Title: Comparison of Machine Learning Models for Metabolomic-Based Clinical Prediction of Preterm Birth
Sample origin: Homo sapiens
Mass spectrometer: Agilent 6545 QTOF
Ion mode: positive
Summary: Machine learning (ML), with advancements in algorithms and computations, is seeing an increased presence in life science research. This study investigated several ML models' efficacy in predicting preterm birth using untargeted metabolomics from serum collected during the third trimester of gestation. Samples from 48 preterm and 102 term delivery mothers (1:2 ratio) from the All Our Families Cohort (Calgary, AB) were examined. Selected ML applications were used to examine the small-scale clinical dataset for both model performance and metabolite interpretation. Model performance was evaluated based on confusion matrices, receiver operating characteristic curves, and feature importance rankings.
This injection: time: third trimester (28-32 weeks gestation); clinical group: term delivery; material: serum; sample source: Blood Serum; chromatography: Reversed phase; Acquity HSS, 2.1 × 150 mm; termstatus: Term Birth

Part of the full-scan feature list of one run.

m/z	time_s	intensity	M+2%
235.095	297	3.0e2	-
131.001	297	2.4e2	-
265.104	297	5.0e2	-
706.414	297	5.0e2	-
712.418	297	4.1e2	-
129.959	297	3.3e2	-
649.877	298	1.2e3	-
288.033	298	4.2e2	-
490.321	298	4.2e2	-
238.143	298	3.4e2	-
769.445	298	3.1e2	-
263.125	298	1.1e3	-
465.266	298	7.9e2	-
140.094	298	6.5e2	-
169.086	298	4.3e2	-
601.350	298	4.1e2	-
880.511	298	2.8e2	-
279.181	298	6.4e2	-
109.064	298	5.3e2	-
858.501	298	3.5e2	-
921.539	298	3.1e2	-
165.089	299	9.3e2	-
656.884	299	3.5e2	-
341.156	299	2.6e2	-
761.947	299	4.9e2	-
893.519	299	2.4e2	-
636.371	299	3.4e2	-
218.158	299	2.9e2	-
814.481	300	4.1e2	-
269.136	300	3.2e2	-
830.478	300	2.7e2	-
878.509	300	2.5e2	-
976.071	300	3.2e2	-
99.003	300	2.8e2	-
705.411	300	1.3e3	-
179.065	300	4.1e2	-
991.580	300	3.0e2	-
271.115	301	9.0e2	-
175.073	301	6.1e2	-
221.115	301	6.9e2	-
105.935	301	4.4e2	-
712.920	301	3.2e2	-
362.190	301	5.8e2	-
105.033	301	5.8e2	-
976.571	301	4.0e2	-
969.567	301	2.8e2	-
760.945	302	1.2e3	-
109.101	302	9.3e2	-
823.485	302	4.0e2	-
767.952	302	3.6e2	-
227.125	302	3.6e2	-
372.224	302	3.3e2	-
89.940	302	2.9e2	-
82.022	302	2.7e2	-
873.015	302	6.0e2	-
219.063	302	5.8e2	-
285.130	302	4.2e2	-
77.998	302	2.7e2	-
824.484	302	3.6e2	-
239.089	303	1.1e3	-
111.080	303	4.9e2	-
279.120	303	4.4e2	-
140.068	303	2.8e2	-
879.020	303	2.7e2	-
872.013	303	9.0e2	-
235.094	303	7.3e2	-
928.048	303	9.6e2	-
361.183	303	7.6e2	-
257.099	303	4.7e2	-
97.968	303	4.0e2	-
747.442	303	2.8e2	-
983.582	304	9.5e2	-
114.092	304	3.7e2	-
153.091	304	3.1e2	-
816.479	304	1.2e3	-
99.003	304	2.9e2	-
928.549	304	7.3e2	-
935.054	304	3.5e2	-
199.094	305	9.3e2	-
539.303	305	7.2e2	-
253.140	305	3.2e2	-
983.080	305	8.2e2	-
223.094	305	4.4e2	-
149.552	305	3.6e2	-
244.108	305	3.4e2	-
880.516	305	3.2e2	-
929.050	305	3.0e2	-
879.020	305	4.4e2	-
107.951	305	4.0e2	-
272.154	305	3.8e2	-
872.514	306	1.1e3	-
823.987	306	4.9e2	-
249.109	306	4.9e2	-
263.087	306	3.0e2	-
177.088	306	8.2e2	-
199.130	306	7.4e2	-
124.557	306	5.8e2	-
509.291	306	4.4e2	-
134.118	306	2.5e2	-
335.137	306	1.0e3	-
